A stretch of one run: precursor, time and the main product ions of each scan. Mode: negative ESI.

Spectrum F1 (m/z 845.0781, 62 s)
{"peakList": [[845.0756, 25], [774.8385, 11], [226.0123, 10], [215.9886, 100], [127.8492, 9]]}

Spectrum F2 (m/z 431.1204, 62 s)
{"peakList": [[431.1140, 14], [411.0047, 12], [390.9967, 4], [298.9429, 3], [231.0752, 100], [231.0103, 6], [217.0539, 4], [215.9720, 19], [215.9451, 13], [211.0696, 3], [199.0373, 65], [187.0964, 4], [173.0581, 43], [171.0560, 3], [162.8378, 5], [160.8418, 5], [143.0495, 6], [125.0964, 5], [107.8736, 3], [57.0083, 3]]}

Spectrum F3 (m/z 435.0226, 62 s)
{"peakList": [[435.0232, 100], [415.0223, 2], [395.0076, 1], [374.9910, 1], [347.0096, 3], [327.0060, 2], [218.0924, 3], [202.1252, 1], [139.0600, 1]]}

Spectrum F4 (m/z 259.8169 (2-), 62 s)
{"peakList": [[259.8163, 4], [244.8752, 1], [223.8394, 63], [221.8425, 100], [217.8502, 3], [217.6311, 2], [217.6058, 4], [204.8837, 2], [122.8936, 1], [107.6358, 1], [96.0803, 1], [82.5004, 1], [60.6174, 2], [60.6144, 1], [55.6288, 1]]}

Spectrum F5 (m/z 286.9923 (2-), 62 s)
{"peakList": [[286.9924, 100], [266.9849, 15], [236.9952, 6], [217.6129, 15], [216.9894, 3], [125.8718, 3], [125.4734, 2], [116.4716, 2], [113.6562, 2], [111.4401, 2], [85.0400, 3], [73.0399, 2], [60.6139, 3], [59.0238, 3], [57.8829, 3]]}

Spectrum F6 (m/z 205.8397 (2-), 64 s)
{"peakList": [[205.8399, 4], [162.9825, 3], [161.8495, 27], [160.8417, 29], [157.8626, 27], [125.8725, 100], [123.8773, 2], [118.9920, 1]]}

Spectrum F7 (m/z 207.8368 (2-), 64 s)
{"peakList": [[207.8373, 5], [163.9861, 3], [163.8465, 41], [162.9823, 1], [162.8386, 43], [159.8596, 28], [157.8625, 14], [127.8695, 100], [125.8725, 51], [122.8935, 1], [118.9924, 2], [103.9190, 1], [60.9166, 1]]}

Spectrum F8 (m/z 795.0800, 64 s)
{"peakList": [[795.0774, 71], [298.3078, 19], [219.0207, 100], [130.8353, 19], [129.1110, 20]]}

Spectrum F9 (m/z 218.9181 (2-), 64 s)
{"peakList": [[202.8869, 27], [201.8797, 20], [201.8346, 74], [198.9998, 20], [198.9823, 26], [184.8759, 24], [175.0367, 28], [174.9896, 100], [172.8816, 14], [170.9881, 16], [161.8564, 23], [160.8418, 82], [129.8666, 90], [128.8697, 32], [127.8699, 42], [61.9872, 19], [60.5723, 17]]}

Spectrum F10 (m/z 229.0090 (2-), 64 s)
{"peakList": [[229.0098, 100], [218.7595, 4], [211.1341, 2], [209.0032, 2], [208.9834, 1], [204.8844, 3], [202.8874, 3], [188.9963, 2], [186.8727, 2], [185.8842, 1], [185.0585, 1], [184.9232, 1], [182.9541, 2], [182.8279, 1], [181.8969, 12], [167.1445, 1], [157.8624, 3], [142.9919, 2], [125.8725, 11], [92.9947, 2], [80.9158, 33], [60.5715, 2]]}

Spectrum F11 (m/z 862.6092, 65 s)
{"peakList": [[752.4879, 47], [711.1620, 98], [711.0314, 61], [696.9975, 49], [326.6822, 47], [318.7392, 44], [264.8690, 47], [213.0146, 69], [157.0413, 44], [60.9254, 74], [60.9224, 100], [60.0892, 41]]}

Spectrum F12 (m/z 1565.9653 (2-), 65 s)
{"peakList": [[746.0406, 38], [219.5188, 78], [219.4933, 100], [210.6523, 36], [196.5453, 35], [180.9108, 32], [140.0722, 43]]}

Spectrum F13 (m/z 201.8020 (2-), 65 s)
{"peakList": [[219.8452, 1], [201.8019, 83], [166.8327, 31], [164.8357, 100]]}

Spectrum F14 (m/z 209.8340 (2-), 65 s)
{"peakList": [[219.0444, 2], [209.8337, 5], [165.8436, 40], [164.8357, 41], [161.8566, 12], [159.8596, 25], [129.8666, 49], [127.8695, 100]]}

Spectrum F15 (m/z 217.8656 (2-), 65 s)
{"peakList": [[172.8677, 1], [160.8416, 100], [159.8596, 7], [158.8462, 2], [128.8772, 2], [127.8696, 25]]}

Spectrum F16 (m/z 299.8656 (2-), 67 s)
{"peakList": [[263.8903, 5], [243.9297, 6], [242.8506, 4], [241.8569, 22], [240.8552, 23], [219.8461, 2], [211.9388, 3], [205.9160, 4], [198.9908, 3], [175.2025, 2], [147.8682, 6], [146.8681, 24], [113.9878, 3], [112.9847, 100], [73.7938, 2], [68.9948, 30], [60.9224, 6]]}

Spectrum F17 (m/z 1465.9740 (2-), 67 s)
{"peakList": [[709.0657, 19], [397.0932, 15], [301.7199, 29], [270.3424, 18], [215.4052, 58], [215.3839, 100], [215.3615, 42]]}

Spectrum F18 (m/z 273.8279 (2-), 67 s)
{"peakList": [[273.8277, 16], [238.8583, 5], [179.8401, 100], [160.8416, 5], [144.8710, 8], [112.9847, 23], [68.9947, 9]]}

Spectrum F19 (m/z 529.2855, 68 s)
{"peakList": [[529.2853, 100], [218.9815, 1], [218.9569, 1], [96.9592, 11]]}

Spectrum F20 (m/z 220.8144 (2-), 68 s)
{"peakList": [[220.8143, 7], [162.8386, 100], [160.8417, 5]]}

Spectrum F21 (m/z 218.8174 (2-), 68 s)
{"peakList": [[218.8172, 6], [160.8416, 100]]}

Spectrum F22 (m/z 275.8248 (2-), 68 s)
{"peakList": [[275.8246, 15], [240.8552, 3], [238.8581, 2], [181.8372, 100], [162.8387, 5], [146.8680, 5], [144.8711, 3], [112.9847, 23], [68.9947, 9]]}

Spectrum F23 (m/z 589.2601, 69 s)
{"peakList": [[589.2596, 26], [531.3009, 100], [215.1570, 3], [215.1312, 7], [96.9594, 3], [60.8910, 2]]}

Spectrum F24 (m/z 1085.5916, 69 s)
{"peakList": [[1085.5948, 12], [531.3007, 100], [319.3793, 1], [280.2343, 1], [96.9594, 3]]}

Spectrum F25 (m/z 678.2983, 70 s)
{"peakList": [[678.3007, 10], [532.3010, 1], [531.3006, 100], [273.7075, 1], [124.0068, 8], [112.9846, 3], [96.9593, 5], [68.9947, 2], [60.9176, 3]]}

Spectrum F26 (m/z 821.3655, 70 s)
{"peakList": [[821.3683, 11], [789.5823, 2], [613.1772, 2], [553.2833, 4], [532.3047, 2], [531.3007, 100], [507.2692, 2], [301.7056, 3], [267.0735, 11], [249.2958, 2], [215.1040, 22], [215.0791, 4], [169.8135, 2], [160.0648, 2], [135.0304, 5], [112.9852, 9], [107.9483, 2], [96.9591, 6], [68.9947, 7], [60.9107, 3], [60.9078, 3]]}

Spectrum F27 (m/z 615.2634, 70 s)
{"peakList": [[532.3061, 1], [531.3010, 100], [404.2491, 1], [325.0317, 2], [301.7055, 2], [267.0738, 4], [173.2115, 1], [159.9546, 1], [112.9848, 3], [96.9591, 4], [87.0080, 1], [68.9947, 2], [62.9485, 1], [60.9181, 3]]}

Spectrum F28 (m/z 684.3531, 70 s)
{"peakList": [[684.3547, 6], [553.2833, 2], [532.3059, 5], [531.3008, 100], [515.0978, 1], [210.2357, 1], [165.0188, 1], [112.9849, 4], [96.9593, 5], [68.9948, 2], [60.9134, 3]]}

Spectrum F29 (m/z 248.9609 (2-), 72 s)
{"peakList": [[215.4594, 11], [185.0605, 12], [184.0528, 11], [155.9881, 63], [154.9732, 65], [152.9781, 4], [112.9848, 56], [108.0208, 100], [92.0257, 10], [79.9564, 8], [68.9947, 16], [58.9905, 8]]}

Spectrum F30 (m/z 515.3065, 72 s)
{"peakList": [[515.3055, 100], [165.0190, 1], [133.0654, 1], [121.0288, 1], [112.9847, 1], [96.9592, 5], [60.9183, 1]]}

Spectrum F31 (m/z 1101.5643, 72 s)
{"peakList": [[1101.5557, 5], [537.4556, 1], [531.3005, 100], [269.2221, 1], [112.9848, 3], [96.9591, 3]]}

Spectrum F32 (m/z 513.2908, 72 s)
{"peakList": [[513.2899, 100], [501.3985, 1], [452.9947, 1], [327.6627, 1], [177.0555, 2], [165.0191, 1], [133.0651, 2], [121.0285, 2], [112.9842, 1], [96.9590, 9], [92.0246, 1], [87.9232, 1], [60.9177, 3]]}

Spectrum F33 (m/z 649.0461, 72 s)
{"peakList": [[649.0432, 100], [629.0355, 3], [580.0438, 3], [532.3053, 2], [531.2984, 4], [435.0229, 20], [386.0200, 10], [385.0086, 2], [380.0316, 4], [367.0190, 3], [353.0219, 10], [347.0115, 4], [275.0230, 4], [257.0119, 4], [218.9606, 3], [213.0146, 3], [191.9734, 14], [176.0711, 5], [112.9850, 13], [83.0131, 2], [68.9948, 7], [60.9143, 4]]}

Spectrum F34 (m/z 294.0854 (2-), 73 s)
{"peakList": [[301.7057, 1], [294.0848, 30], [234.0634, 100], [217.0368, 4], [216.0528, 5], [215.1213, 14], [207.0404, 7], [206.0684, 22], [192.0383, 6], [191.0572, 3], [189.0414, 3], [178.0367, 36], [173.0464, 2], [164.0462, 5], [163.0616, 1], [150.0416, 4], [138.0417, 2], [136.0144, 3], [96.9592, 7], [60.8967, 3], [59.0128, 16]]}

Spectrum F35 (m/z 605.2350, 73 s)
{"peakList": [[605.2316, 10], [531.3010, 100], [263.1698, 3], [260.0209, 3], [215.2165, 6], [215.1913, 40], [172.1320, 3], [113.0600, 4], [112.9846, 22], [95.0496, 3], [87.0078, 3], [68.9948, 9], [65.9835, 3], [57.0335, 6], [52.0125, 3]]}

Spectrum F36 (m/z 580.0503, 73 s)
{"peakList": [[580.0500, 100], [560.0432, 2], [559.0338, 2], [511.0430, 1], [491.0457, 1], [367.0350, 9], [327.3860, 1], [113.0596, 1], [112.9845, 2], [97.0648, 1], [87.0078, 1], [70.0862, 1], [68.9947, 1], [60.9197, 1], [60.9169, 1], [57.0336, 1]]}

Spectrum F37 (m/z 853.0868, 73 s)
{"peakList": [[853.0783, 100], [714.5920, 21], [702.2020, 27], [531.3011, 45], [359.7556, 17], [274.7689, 20], [196.0404, 19], [135.1188, 20], [112.9845, 99], [87.0077, 20], [68.9948, 33], [60.9162, 51]]}

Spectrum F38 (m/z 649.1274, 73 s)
{"peakList": [[629.0398, 15], [435.0229, 100], [387.0265, 7], [386.0180, 40], [385.0127, 10], [380.0323, 15], [367.0193, 9], [353.0219, 34], [347.0089, 11], [275.0250, 21], [257.0134, 12], [218.9610, 7], [213.0149, 19], [208.9749, 7], [191.9741, 59], [176.0710, 18], [175.0502, 10], [112.9845, 43], [83.0126, 8], [68.9947, 24], [60.9134, 16], [57.0335, 11]]}

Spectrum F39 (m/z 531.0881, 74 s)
{"peakList": [[217.6771, 22], [217.6514, 20], [96.9593, 100]]}

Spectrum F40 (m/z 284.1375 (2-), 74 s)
{"peakList": [[471.3159, 2], [459.3130, 1], [417.2693, 2], [403.2509, 1], [389.2374, 2], [347.1913, 1], [333.1739, 3], [284.1379, 100], [264.9898, 1], [235.1006, 4], [218.4671, 5], [213.0702, 1], [169.9891, 1], [150.0411, 3], [130.0853, 1], [124.8053, 1], [96.9592, 17], [95.9510, 4], [88.0394, 1], [80.9641, 3], [79.9564, 74], [60.5833, 2]]}

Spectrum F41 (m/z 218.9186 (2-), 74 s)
{"peakList": [[215.8752, 100], [198.9997, 40], [198.9818, 25], [191.0714, 38], [190.9894, 37], [178.9927, 27], [175.1116, 12], [175.0376, 24], [174.9898, 87], [173.0608, 42], [170.9872, 19], [154.9932, 13], [147.0850, 14], [146.0818, 36], [133.0654, 70], [132.9898, 11], [89.0425, 12], [89.0235, 19], [88.0394, 81], [87.0079, 24], [60.7458, 23], [57.0336, 14]]}

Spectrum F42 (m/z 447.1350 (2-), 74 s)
{"peakList": [[447.1352, 100], [426.9934, 1], [417.1205, 1], [259.1203, 1], [232.1095, 1], [215.8613, 7], [188.1194, 1], [179.0113, 2], [158.9245, 1], [149.0004, 6], [145.0500, 1], [131.0467, 1], [127.0395, 1], [113.0602, 3], [99.0443, 2], [97.0651, 3], [95.0492, 2], [87.0078, 5], [78.9581, 7], [60.7454, 1], [59.0128, 1], [57.0336, 3]]}

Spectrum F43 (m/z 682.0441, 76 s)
{"peakList": [[682.0419, 52], [650.0582, 10], [617.2521, 4], [453.0337, 100], [435.0259, 4], [239.0112, 6], [229.0099, 5], [215.8676, 22], [215.8410, 19], [213.0146, 32], [143.0109, 22], [112.9848, 18], [111.1311, 4], [97.0652, 5], [87.0081, 4], [68.9949, 10], [57.0336, 8]]}

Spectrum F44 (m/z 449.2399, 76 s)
{"peakList": [[385.1786, 31], [355.1713, 16], [170.0742, 13], [169.8588, 12], [159.0654, 18], [145.0499, 22], [143.0714, 18], [127.0393, 12], [113.0601, 56], [99.0440, 36], [97.0647, 49], [96.9592, 23], [95.0493, 31], [89.0235, 14], [87.0079, 100], [80.9737, 30], [78.9580, 47], [73.0284, 24], [62.9631, 15], [60.9188, 17], [60.9160, 19], [57.0337, 71]]}

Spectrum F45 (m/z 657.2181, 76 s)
{"peakList": [[539.2940, 10], [531.3040, 17], [479.3974, 10], [457.0052, 9], [441.9561, 10], [353.1645, 9], [301.7037, 28], [259.8910, 13], [152.0976, 8], [126.1167, 10], [124.0085, 9], [113.0600, 11], [112.9848, 100], [108.1042, 9], [95.9279, 10], [75.9681, 9], [68.9947, 76], [60.9170, 26], [57.0335, 21]]}

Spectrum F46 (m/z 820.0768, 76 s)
{"peakList": [[820.0765, 88], [505.8046, 16], [461.0403, 12], [230.1836, 13], [215.7958, 100], [215.7696, 43], [167.0555, 11], [112.9846, 38], [68.9948, 22], [57.0337, 18]]}

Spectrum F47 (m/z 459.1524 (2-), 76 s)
{"peakList": [[459.1534, 29], [376.5841, 2], [303.8583, 2], [301.6605, 5], [290.3006, 2], [285.7109, 2], [245.0909, 100], [215.7909, 11], [215.7638, 14], [113.0599, 7], [111.0810, 2], [99.0443, 4], [97.0651, 7], [95.2374, 2], [95.0494, 4], [87.0077, 6], [82.1916, 2], [82.0260, 2], [60.7556, 5], [59.0129, 4], [57.8621, 2], [57.0335, 5]]}

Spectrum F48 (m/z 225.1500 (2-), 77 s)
{"peakList": [[243.1603, 26], [225.1494, 100], [218.8404, 3], [205.0090, 2], [204.9905, 9], [182.1623, 2], [181.1596, 100], [181.1220, 3], [176.9970, 2], [163.1113, 3], [137.0964, 3], [131.0118, 19], [130.0654, 5], [125.0958, 4], [112.9849, 20], [99.0439, 4], [89.0235, 9], [87.0077, 5], [73.0283, 3], [68.9949, 10], [57.9746, 2], [57.0336, 8]]}

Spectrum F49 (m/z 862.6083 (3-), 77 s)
{"peakList": [[215.0770, 32], [215.0510, 100]]}

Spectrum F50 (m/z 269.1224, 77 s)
{"peakList": [[269.1215, 100], [251.1652, 2], [248.9955, 2], [240.9888, 1], [228.9886, 2], [225.1499, 3], [217.9306, 1], [217.8972, 1], [198.0354, 4], [197.0273, 5], [195.1392, 1], [184.0184, 1], [183.0107, 2], [181.1597, 4], [137.0363, 3], [136.0350, 3], [135.0305, 10], [89.0236, 2], [87.0077, 1], [73.0282, 2], [72.9921, 4], [57.0334, 2]]}

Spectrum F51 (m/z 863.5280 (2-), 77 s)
{"peakList": [[702.2750, 38], [580.0478, 35], [435.0201, 100], [387.0243, 36], [367.0178, 28], [301.6551, 47], [206.0724, 25]]}

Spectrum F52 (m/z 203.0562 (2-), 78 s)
{"peakList": [[203.0559, 27], [171.0293, 11], [160.8923, 3], [159.0422, 73], [155.0345, 6], [145.0500, 5], [140.0108, 4], [129.0186, 8], [127.0394, 5], [116.0498, 9], [113.0235, 8], [109.0286, 4], [99.0078, 100], [95.0129, 6], [89.0235, 3], [87.0441, 3], [87.0078, 10], [85.0285, 7], [75.0077, 8], [74.0237, 4], [73.0285, 7], [71.0129, 13]]}

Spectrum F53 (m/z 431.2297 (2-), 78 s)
{"peakList": [[411.0033, 11], [261.1352, 8], [249.1365, 12], [232.1096, 33], [231.0751, 100], [215.9703, 30], [199.0373, 62], [188.1191, 48], [187.0973, 37], [173.0582, 41], [154.1232, 14], [134.0351, 13], [131.0480, 11], [125.0963, 28], [113.0598, 20], [99.0439, 8], [97.0646, 14], [95.0494, 14], [89.0232, 13], [87.0078, 33], [59.0126, 10], [57.0336, 22]]}

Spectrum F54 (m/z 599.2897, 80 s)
{"peakList": [[599.2864, 2], [533.1841, 1], [531.3009, 100], [515.3001, 2], [457.9856, 1], [420.3564, 1], [375.8753, 1], [321.0022, 1], [126.9700, 1], [122.1452, 1], [113.9255, 1], [97.0648, 1], [96.9590, 4], [87.0079, 1]]}

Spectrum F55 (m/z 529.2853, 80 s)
{"peakList": [[529.2852, 100], [312.8949, 1], [279.9286, 1], [219.1432, 1], [219.1175, 3], [177.0552, 1], [133.0646, 1], [121.0282, 1], [113.0596, 1], [97.0643, 1], [96.9592, 13], [87.0076, 1], [75.9389, 1], [64.9674, 1], [57.0337, 1]]}

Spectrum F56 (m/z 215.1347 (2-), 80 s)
{"peakList": [[219.1232, 23], [197.1184, 39], [194.9872, 22], [171.1391, 17], [171.1021, 74], [166.9925, 14], [159.0423, 12], [153.1281, 100], [153.0916, 22], [148.0434, 14], [129.0358, 14], [125.0966, 30], [115.0202, 17], [111.0809, 10], [104.0345, 27], [103.0393, 19], [97.0653, 11], [89.0235, 37], [87.0079, 19], [73.0284, 13], [59.0128, 16], [57.0336, 14]]}

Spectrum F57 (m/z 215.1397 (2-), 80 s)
{"peakList": [[197.1181, 44], [194.9875, 44], [171.1390, 24], [171.1024, 88], [166.9928, 25], [159.0424, 14], [153.1279, 100], [153.0919, 22], [148.0436, 17], [129.0362, 14], [125.0964, 35], [115.0201, 23], [111.0809, 14], [104.0345, 37], [103.0391, 29], [97.0651, 14], [89.0235, 46], [87.0079, 23], [73.0287, 17], [60.9205, 14], [59.0129, 13], [57.0338, 19]]}

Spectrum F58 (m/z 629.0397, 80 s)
{"peakList": [[629.0397, 100], [609.0310, 3], [215.0560, 28], [160.9318, 2], [97.0647, 2], [68.9948, 2], [61.8940, 1], [60.9181, 4], [57.0334, 2]]}

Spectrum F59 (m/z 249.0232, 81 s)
{"peakList": [[249.0230, 100], [228.9901, 1], [215.1024, 2], [185.0605, 2], [184.0526, 1], [155.9882, 10], [108.0208, 17], [92.0257, 2], [79.9565, 2]]}

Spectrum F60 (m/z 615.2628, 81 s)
{"peakList": [[549.6243, 3], [531.3909, 5], [531.3006, 100], [432.0510, 3], [301.7042, 3], [145.8306, 3], [112.9844, 3], [96.9596, 6], [89.0232, 4], [68.9956, 3], [61.9626, 3]]}

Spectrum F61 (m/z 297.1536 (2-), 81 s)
{"peakList": [[297.1531, 100], [279.1968, 2], [279.1614, 1], [276.9903, 2], [256.9844, 1], [253.2168, 2], [253.1811, 2], [248.9964, 1], [235.1696, 1], [230.0249, 1], [228.9894, 1], [219.3010, 2], [212.0504, 1], [198.0358, 3], [197.0272, 4], [184.0186, 1], [183.0118, 4], [97.0648, 1], [87.0076, 2], [83.0492, 1], [73.0286, 1], [57.0334, 1]]}

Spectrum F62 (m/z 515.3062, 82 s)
{"peakList": [[515.3057, 100], [512.6088, 1], [456.4731, 1], [385.8351, 1], [189.9175, 1], [177.0549, 1], [165.9831, 1], [165.0178, 1], [99.1104, 1], [96.9592, 8], [60.9184, 2], [60.9154, 1], [50.9042, 1]]}

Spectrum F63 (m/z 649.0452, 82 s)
{"peakList": [[649.0444, 100], [629.0388, 4], [580.0535, 2], [435.0222, 23], [387.0231, 3], [386.0198, 3], [367.0186, 3], [353.0240, 4], [347.0157, 2], [275.0259, 2], [249.0822, 1], [213.0150, 3], [191.9737, 6], [168.8829, 2], [112.9848, 4], [97.0645, 1], [68.9944, 2], [60.9198, 2], [60.9168, 3]]}

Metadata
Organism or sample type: Danio rerio
MS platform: Thermo Q Exactive HF-X Orbitrap
Preparation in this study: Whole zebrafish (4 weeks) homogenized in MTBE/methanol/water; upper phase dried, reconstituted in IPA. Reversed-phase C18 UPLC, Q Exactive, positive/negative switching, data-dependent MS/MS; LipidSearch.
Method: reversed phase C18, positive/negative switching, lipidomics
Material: muscle
Time: 4 weeks
Genotype: tango2 mutant
This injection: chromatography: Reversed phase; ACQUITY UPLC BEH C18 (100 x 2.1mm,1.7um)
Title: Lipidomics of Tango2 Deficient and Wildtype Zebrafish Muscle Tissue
